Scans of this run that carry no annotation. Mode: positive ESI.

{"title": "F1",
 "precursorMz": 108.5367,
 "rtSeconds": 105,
 "msms": [[87.0039, 999], [87.0447, 200], [98.1086, 160]]}

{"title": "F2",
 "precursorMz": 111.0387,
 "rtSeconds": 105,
 "msms": [[79.0170, 550], [87.0033, 999], [88.0225, 550], [96.0052, 293], [97.0266, 660], [98.8661, 220], [98.9076, 403], [99.0124, 550], [99.0678, 293], [100.0318, 605], [100.0735, 229], [101.0183, 385], [107.9319, 257]]}

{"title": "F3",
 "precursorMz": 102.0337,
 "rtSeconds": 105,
 "msms": [[80.2410, 51], [88.0211, 559], [90.5229, 161], [97.0286, 999], [99.5309, 449]]}

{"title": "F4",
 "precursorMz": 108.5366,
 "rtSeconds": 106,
 "msms": [[96.0102, 252], [97.5148, 381], [98.5107, 999], [99.6901, 59], [100.0994, 96], [106.5219, 192]]}

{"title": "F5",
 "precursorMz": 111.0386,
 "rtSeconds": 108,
 "msms": [[74.9740, 308], [87.0054, 346], [88.0219, 999], [90.0054, 302], [92.9159, 356], [96.0052, 508], [97.0296, 723], [97.0755, 76], [99.0135, 437], [99.0440, 76], [100.0099, 270], [100.0317, 400], [102.0359, 335]]}

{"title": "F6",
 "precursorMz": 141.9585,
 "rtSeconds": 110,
 "msms": [[97.0991, 999], [106.8709, 246], [124.0123, 219]]}

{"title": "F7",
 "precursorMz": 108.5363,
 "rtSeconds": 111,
 "msms": [[86.0073, 884], [87.0041, 999], [91.9489, 845]]}

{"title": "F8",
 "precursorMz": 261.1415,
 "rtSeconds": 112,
 "msms": [[78.0077, 870], [97.9865, 854], [121.9072, 97], [132.1055, 999], [133.1078, 999], [133.8865, 612], [142.9147, 500], [169.1144, 773], [170.0515, 757], [199.0377, 757], [227.0872, 371], [227.1711, 806]]}

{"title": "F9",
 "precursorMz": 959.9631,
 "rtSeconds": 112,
 "msms": [[339.1019, 131], [355.0327, 181], [355.1489, 159], [433.9506, 195], [453.1830, 166], [459.7533, 163], [474.2427, 110], [513.7472, 96], [529.8670, 128], [647.9663, 174], [738.9234, 170], [746.8175, 149], [754.0602, 135], [756.5623, 170], [760.2960, 110], [766.7611, 159], [789.9929, 78], [798.2444, 156], [804.7897, 198], [840.8943, 124], [888.0334, 170], [908.0131, 85], [913.0518, 120], [917.3216, 78], [925.1532, 128], [957.0399, 110], [957.9924, 407], [959.9564, 999]]}

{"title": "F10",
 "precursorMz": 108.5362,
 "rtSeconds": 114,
 "msms": [[96.0053, 638], [97.5157, 425], [98.5091, 999], [98.5976, 142], [98.7496, 85], [106.5200, 312]]}

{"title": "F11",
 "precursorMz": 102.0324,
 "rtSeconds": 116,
 "msms": [[79.0164, 503], [85.0294, 411], [88.0233, 999], [97.0308, 524], [98.0319, 234], [100.0299, 227]]}

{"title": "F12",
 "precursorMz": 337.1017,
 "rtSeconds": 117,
 "msms": [[89.0575, 775], [100.0378, 947], [151.0944, 878], [240.0650, 689], [251.9433, 878], [293.9839, 706], [300.0925, 982], [318.1176, 396], [319.2994, 671], [321.3095, 723], [323.9804, 999], [331.2158, 517]]}

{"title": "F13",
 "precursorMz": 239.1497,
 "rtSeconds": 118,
 "msms": [[105.0295, 209], [117.0899, 298], [123.0469, 671], [141.9470, 89], [180.0211, 880], [221.0500, 999], [221.1476, 686], [223.0852, 701]]}

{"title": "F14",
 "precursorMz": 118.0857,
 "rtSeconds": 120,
 "msms": [[116.9608, 115], [117.9627, 151], [118.0853, 999], [118.1095, 242]]}

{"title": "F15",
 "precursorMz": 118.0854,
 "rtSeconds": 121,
 "msms": [[110.4705, 282], [118.0871, 999]]}

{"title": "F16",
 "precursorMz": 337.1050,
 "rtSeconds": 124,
 "msms": [[154.0952, 391], [165.0931, 246], [167.1762, 224], [188.0379, 268], [202.1462, 290], [209.9703, 246], [236.1327, 326], [275.2562, 224], [300.2545, 449], [321.2562, 333], [337.1086, 999]]}

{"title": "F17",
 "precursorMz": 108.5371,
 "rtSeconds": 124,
 "msms": [[87.0032, 327], [87.4998, 400], [90.9453, 213], [97.5113, 319], [98.5109, 999], [106.3600, 132]]}

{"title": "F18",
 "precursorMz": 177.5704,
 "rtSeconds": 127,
 "msms": [[89.9659, 435], [133.0599, 314], [141.9636, 999], [143.0671, 472], [148.0531, 453], [157.0731, 278], [158.9648, 361], [166.0644, 472], [173.9965, 490], [175.0669, 546], [175.9872, 481]]}

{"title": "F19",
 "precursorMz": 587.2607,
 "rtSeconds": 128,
 "msms": [[139.0418, 183], [183.0396, 203], [225.0641, 211], [228.0382, 215], [243.0032, 280], [249.0709, 187], [268.0956, 260], [273.0477, 300], [284.1292, 183], [286.0985, 406], [309.1165, 207], [312.9308, 231], [331.1256, 183], [342.9347, 199], [352.3040, 231], [353.1366, 256], [373.1031, 203], [374.0851, 231], [419.0370, 292], [442.1765, 215], [450.1820, 366], [450.6775, 244], [454.1488, 199], [496.5914, 231], [501.1951, 191], [503.1737, 183], [530.7602, 272], [587.2617, 999]]}

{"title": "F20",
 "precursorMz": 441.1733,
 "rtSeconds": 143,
 "msms": [[175.0759, 279], [181.0494, 204], [188.2097, 118], [209.1272, 294], [220.0670, 260], [222.0887, 317], [231.1859, 218], [239.0651, 227], [245.9372, 62], [291.1178, 237], [322.9116, 170], [345.1284, 104], [347.6924, 95], [382.8364, 298], [396.2105, 166], [411.1394, 123], [420.0508, 71], [424.0980, 175], [425.2983, 85], [439.0968, 137], [439.5302, 71], [441.1747, 999]]}

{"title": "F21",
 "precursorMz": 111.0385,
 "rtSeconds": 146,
 "msms": [[79.0207, 383], [87.0029, 957], [92.0214, 114], [97.0271, 796], [99.0140, 999], [102.0300, 305], [106.8978, 96], [108.0230, 479]]}

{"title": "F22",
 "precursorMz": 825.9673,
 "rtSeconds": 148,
 "msms": [[140.0679, 252], [246.9201, 348], [247.0014, 278], [247.9333, 221], [254.9752, 235], [260.9006, 274], [263.8985, 295], [356.8931, 209], [358.9089, 226], [359.9716, 217], [416.0106, 226], [457.9650, 187], [458.0926, 169], [465.0068, 269], [469.9194, 169], [489.0845, 191], [549.1949, 169], [572.9656, 161], [581.9398, 187], [597.0696, 248], [630.7314, 169], [693.9478, 261], [724.0580, 182], [790.1217, 200], [820.1282, 187], [822.0135, 178], [823.2109, 200], [825.9647, 999]]}

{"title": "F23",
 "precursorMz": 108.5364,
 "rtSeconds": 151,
 "msms": [[86.0111, 232], [88.8212, 127], [89.5271, 316], [90.9471, 267], [98.0181, 267], [98.5100, 999]]}

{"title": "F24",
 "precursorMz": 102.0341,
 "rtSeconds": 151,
 "msms": [[79.0206, 722], [88.0216, 999], [97.0286, 579]]}

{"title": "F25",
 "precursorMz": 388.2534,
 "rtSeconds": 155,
 "msms": [[95.0882, 428], [119.0837, 369], [133.0836, 369], [138.0940, 437], [149.0246, 193], [151.0993, 437], [167.0683, 479], [189.1244, 462], [195.1255, 302], [219.0655, 495], [226.1658, 344], [244.0393, 361], [279.1617, 151], [297.1864, 319], [327.1944, 504], [341.2286, 420], [343.0745, 327], [345.6752, 487], [351.0030, 50], [371.2298, 999], [371.2950, 369], [372.2341, 428]]}

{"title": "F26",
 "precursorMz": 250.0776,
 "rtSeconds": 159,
 "msms": [[107.0479, 395], [110.9746, 423], [115.0361, 333], [133.0530, 430], [177.0065, 347], [184.0577, 389], [186.0098, 173], [193.0622, 562], [197.1522, 278], [203.0261, 264], [209.9616, 222], [213.1102, 368], [214.1678, 104], [215.1376, 340], [217.1366, 458], [250.0776, 999]]}

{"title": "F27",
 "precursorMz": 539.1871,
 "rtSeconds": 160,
 "msms": [[140.0679, 173], [168.9776, 248], [175.9897, 285], [176.0398, 225], [181.0493, 207], [213.0782, 207], [213.1217, 199], [220.0728, 199], [249.0896, 150], [265.0904, 158], [279.1184, 146], [285.1082, 146], [286.1430, 195], [321.9262, 173], [326.1128, 210], [353.7866, 218], [355.9548, 240], [357.0883, 222], [371.0995, 218], [408.1297, 195], [430.8133, 214], [445.1574, 150], [479.1820, 173], [482.9796, 158], [508.0141, 165], [515.4925, 342], [536.0994, 192], [539.1889, 999]]}

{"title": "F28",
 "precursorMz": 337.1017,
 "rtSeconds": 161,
 "msms": [[120.0814, 191], [129.0252, 295], [151.0914, 217], [155.0689, 174], [177.0064, 165], [181.0439, 135], [181.0921, 174], [197.0433, 52], [198.9537, 161], [200.9974, 278], [275.0780, 252], [278.0897, 204], [287.0415, 148], [304.1315, 243], [322.1759, 148], [335.1527, 243], [337.1056, 999]]}

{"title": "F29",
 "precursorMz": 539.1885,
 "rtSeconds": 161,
 "msms": [[101.0584, 213], [145.0497, 344], [151.0406, 373], [175.0342, 296], [181.0466, 247], [182.8458, 247], [194.0965, 262], [227.1503, 209], [229.9210, 199], [253.0773, 271], [255.0100, 199], [256.9660, 194], [279.1548, 209], [293.9770, 238], [294.0895, 296], [297.1176, 291], [307.1168, 315], [329.1820, 209], [340.0213, 238], [341.1880, 257], [382.0081, 233], [432.8911, 306], [435.1731, 242], [457.0251, 281], [461.0713, 189], [485.9417, 306], [504.1949, 218], [539.1865, 999]]}

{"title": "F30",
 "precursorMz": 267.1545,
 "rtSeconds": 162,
 "msms": [[153.1244, 852], [157.0904, 176], [175.0731, 573], [203.1422, 779], [207.0623, 646], [213.1188, 573], [231.1434, 882], [233.1242, 558], [239.1295, 500], [248.0928, 706], [249.1429, 955], [249.1836, 999], [255.0259, 88], [265.0623, 823]]}

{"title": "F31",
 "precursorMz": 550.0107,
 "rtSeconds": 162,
 "msms": [[95.0086, 569], [115.9568, 546], [186.0396, 906], [220.1199, 476], [263.1304, 999], [279.1083, 616], [282.3123, 395], [296.1214, 511], [306.9914, 662], [323.1471, 221], [330.1385, 523], [336.2198, 267], [337.1171, 558], [340.2376, 418], [355.0664, 616], [364.3333, 476], [365.1078, 244], [383.1512, 418], [386.1259, 360], [412.9792, 70], [460.8878, 430], [525.0186, 650], [526.9836, 592], [527.0201, 232], [528.0154, 581], [547.1887, 476]]}

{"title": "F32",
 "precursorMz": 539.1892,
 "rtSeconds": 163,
 "msms": [[137.0634, 271], [152.9793, 265], [153.0481, 339], [173.1348, 277], [175.0337, 271], [180.0717, 231], [181.0520, 288], [207.1053, 356], [229.9482, 254], [267.1604, 237], [281.0646, 293], [297.1177, 277], [309.0603, 305], [313.1872, 271], [325.2123, 248], [337.1062, 237], [343.1259, 248], [347.1142, 384], [354.0708, 254], [359.0745, 350], [427.1078, 282], [443.0292, 299], [456.1502, 237], [471.9986, 288], [474.1908, 293], [526.9973, 282], [530.0410, 254], [539.1863, 999]]}

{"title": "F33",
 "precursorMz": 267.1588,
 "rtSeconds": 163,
 "msms": [[105.0702, 455], [109.1062, 358], [111.0793, 544], [118.0728, 268], [143.0836, 432], [157.0855, 641], [159.0925, 485], [175.0968, 343], [181.0814, 597], [201.0256, 313], [203.1734, 358], [207.1682, 142], [213.1151, 440], [214.1095, 410], [230.9047, 298], [231.1236, 663], [233.1819, 425], [249.1115, 328], [249.1500, 432], [251.1834, 358], [267.1557, 999]]}

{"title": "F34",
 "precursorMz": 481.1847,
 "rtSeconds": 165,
 "msms": [[137.0600, 999], [138.0707, 826], [145.0498, 467], [151.0652, 456], [173.1035, 445], [178.1138, 750], [197.0853, 575], [199.0549, 565], [215.1057, 521], [234.0693, 565], [246.0776, 434], [253.0965, 445], [253.1439, 674], [265.0771, 651], [267.1599, 630], [286.1163, 543], [297.1056, 511], [315.1219, 456], [331.2269, 619], [415.8608, 739], [421.1516, 434], [433.0073, 543], [433.1811, 630], [448.2205, 706], [460.2568, 651], [463.2323, 674], [463.3368, 739], [478.3167, 532]]}

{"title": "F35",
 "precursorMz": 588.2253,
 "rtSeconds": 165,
 "msms": [[124.0479, 276], [140.0680, 394], [180.8596, 329], [181.0519, 999], [182.0583, 417], [199.0633, 464], [200.0630, 259], [227.1325, 306], [229.0810, 300], [239.0867, 276], [246.1400, 276], [249.0082, 323], [257.1447, 370], [325.0907, 235], [333.0201, 235], [334.7564, 388], [337.1137, 259], [341.1479, 270], [343.1005, 306], [357.0473, 253], [385.0566, 241], [396.8717, 311], [475.1613, 353], [493.1333, 229], [541.0220, 370], [541.3088, 452], [571.1899, 241], [573.2775, 323]]}

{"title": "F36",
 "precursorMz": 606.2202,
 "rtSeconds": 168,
 "msms": [[173.0929, 210], [183.0018, 167], [193.0842, 202], [193.1036, 167], [197.0768, 194], [249.1115, 167], [250.1134, 163], [263.1208, 256], [265.1400, 148], [268.1230, 171], [269.1200, 163], [270.9984, 163], [276.0713, 144], [301.0402, 144], [338.8458, 190], [341.1256, 159], [403.0613, 253], [430.1658, 214], [431.0774, 210], [437.1534, 221], [485.1971, 152], [499.1903, 148], [517.1502, 163], [541.1974, 237], [568.1198, 194], [603.2250, 221], [604.2214, 159], [606.2225, 999]]}

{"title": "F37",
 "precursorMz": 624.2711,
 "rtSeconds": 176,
 "msms": [[108.9339, 474], [112.0494, 318], [140.0653, 355], [182.0484, 333], [197.0778, 999], [198.0855, 385], [209.1070, 355], [222.0175, 370], [234.0782, 392], [244.0764, 414], [249.1209, 318], [250.0851, 326], [269.9947, 303], [279.1300, 607], [301.0437, 370], [319.1127, 451], [333.0417, 340], [339.1715, 377], [344.0213, 333], [380.2230, 414], [383.2135, 355], [386.0674, 363], [395.1190, 385], [487.2442, 392], [490.8401, 377], [559.2423, 481], [568.1246, 459], [622.0242, 474]]}

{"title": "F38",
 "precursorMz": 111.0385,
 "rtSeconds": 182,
 "msms": [[87.0003, 999], [96.0073, 966], [99.0122, 704], [100.0418, 852], [111.0375, 786]]}

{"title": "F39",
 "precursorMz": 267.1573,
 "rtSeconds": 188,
 "msms": [[105.0723, 307], [125.0596, 268], [160.0821, 140], [169.0526, 307], [174.0595, 89], [185.1407, 469], [193.0982, 296], [206.0951, 268], [209.1129, 195], [216.8351, 33], [218.0927, 273], [220.1378, 312], [231.1346, 307], [231.1557, 173], [244.8941, 262], [249.1431, 262], [267.1534, 999]]}

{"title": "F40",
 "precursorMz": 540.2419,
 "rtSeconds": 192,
 "msms": [[137.0602, 843], [161.0594, 449], [163.0777, 651], [167.0914, 440], [177.0885, 458], [178.0925, 504], [181.0463, 816], [190.0989, 522], [192.0526, 504], [211.0941, 660], [221.1232, 861], [222.1153, 541], [261.0484, 458], [286.1767, 614], [309.1688, 504], [331.1536, 999], [339.1753, 541], [344.0951, 467], [346.1743, 522], [351.1728, 632], [354.1645, 449], [439.0551, 467], [507.4857, 477], [507.9023, 513], [508.0009, 834], [515.2806, 550], [518.9919, 568], [524.2767, 440]]}

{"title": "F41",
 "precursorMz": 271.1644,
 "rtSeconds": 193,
 "msms": [[102.0661, 440], [106.0056, 457], [115.0702, 525], [125.0951, 982], [129.0644, 423], [129.1540, 178], [130.0497, 999], [147.0797, 381], [151.1189, 178], [197.0629, 381], [211.0980, 372], [212.9506, 550], [213.1682, 533], [214.9773, 51], [231.0619, 406], [233.0848, 440], [245.0651, 254], [253.0300, 457], [253.1628, 347], [269.1396, 254]]}

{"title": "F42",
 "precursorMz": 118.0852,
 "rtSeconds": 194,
 "msms": [[99.0046, 156], [118.0856, 999]]}

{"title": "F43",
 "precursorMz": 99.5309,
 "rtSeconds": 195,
 "msms": [[79.0163, 999], [88.0249, 465], [97.0277, 821]]}

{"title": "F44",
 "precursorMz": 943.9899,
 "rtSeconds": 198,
 "msms": [[137.0588, 244], [203.0688, 231], [230.0569, 275], [235.1381, 275], [262.9824, 192], [305.0790, 279], [313.0891, 214], [335.0221, 257], [419.2080, 227], [549.0975, 192], [562.1942, 266], [563.1090, 319], [565.0825, 205], [568.9498, 249], [596.2543, 218], [614.1279, 236], [691.1592, 218], [729.7074, 249], [839.0113, 201], [843.2372, 192], [850.2654, 209], [891.7169, 279], [902.0996, 275], [907.2416, 209], [911.1617, 227], [940.9478, 218], [941.4905, 196], [943.9941, 999]]}

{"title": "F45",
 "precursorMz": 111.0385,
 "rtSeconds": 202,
 "msms": [[77.9973, 833], [88.0268, 999], [98.0240, 756], [99.0145, 794], [100.0342, 704], [108.0188, 679]]}

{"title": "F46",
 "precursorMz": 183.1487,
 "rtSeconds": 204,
 "msms": [[137.0564, 550], [141.9611, 504], [150.0601, 578], [150.9527, 632], [155.0689, 586], [156.1413, 760], [158.0012, 257], [159.9693, 999], [166.9911, 586], [178.9983, 302], [183.1469, 825]]}

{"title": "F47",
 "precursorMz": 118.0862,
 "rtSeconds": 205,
 "msms": [[99.9543, 200], [118.0855, 999]]}

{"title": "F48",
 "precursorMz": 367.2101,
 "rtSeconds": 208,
 "msms": [[101.0625, 316], [109.0274, 226], [115.0767, 419], [127.0415, 232], [163.1095, 387], [173.0905, 348], [181.0492, 400], [184.0712, 393], [186.1700, 226], [207.1227, 297], [230.0178, 367], [234.9278, 264], [237.1451, 309], [244.0860, 342], [247.0954, 251], [251.1235, 870], [257.2246, 258], [267.1347, 258], [299.0091, 206], [309.1725, 509], [332.2046, 290], [340.9205, 277], [350.1955, 232], [353.1778, 239], [365.1260, 284], [365.1492, 406], [365.1897, 619], [367.2065, 999]]}

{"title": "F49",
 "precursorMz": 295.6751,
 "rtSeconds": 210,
 "msms": [[111.0752, 187], [116.0168, 472], [130.0842, 347], [133.1011, 402], [140.9988, 340], [147.0798, 298], [153.1318, 347], [162.0234, 416], [163.0103, 291], [179.0488, 146], [182.0833, 465], [193.1395, 527], [194.1631, 347], [204.9169, 368], [207.1568, 999], [208.1566, 458], [218.8889, 229], [237.0264, 326], [257.1638, 146], [276.2035, 97], [277.1790, 278], [279.1380, 603]]}

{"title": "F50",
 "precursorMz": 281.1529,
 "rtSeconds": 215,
 "msms": [[107.0491, 999], [108.0499, 457], [124.8907, 51], [125.0952, 652], [139.0395, 339], [166.0985, 474], [175.0733, 347], [181.0468, 364], [183.1015, 347], [189.1136, 483], [190.1291, 254], [212.0756, 347], [217.1602, 432], [219.1056, 567], [245.1150, 347], [247.0734, 356], [247.1422, 508], [266.2873, 76], [275.0750, 474], [281.1515, 584]]}

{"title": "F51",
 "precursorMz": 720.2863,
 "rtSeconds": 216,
 "msms": [[181.0509, 999], [182.0490, 530], [199.0643, 548], [221.0768, 433], [225.1178, 416], [233.1852, 424], [240.0776, 566], [264.0796, 451], [265.0820, 521], [287.1328, 486], [304.0730, 442], [315.1713, 557], [326.1203, 416], [327.0903, 469], [343.1031, 575], [359.1239, 416], [403.1655, 513], [440.1766, 575], [491.1313, 530], [494.2155, 477], [549.2094, 575], [554.7811, 451], [613.1825, 619], [614.0590, 619], [649.0859, 416], [649.6381, 699], [661.5942, 451], [703.3898, 477]]}

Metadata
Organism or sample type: Homo sapiens
Instrument: maXis
Material: skin swab, Armpit
Treatment: personal products resumed
Method: C18 positive ESI, maXis Q-TOF
Clinical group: healthy
Time: week 8
Study: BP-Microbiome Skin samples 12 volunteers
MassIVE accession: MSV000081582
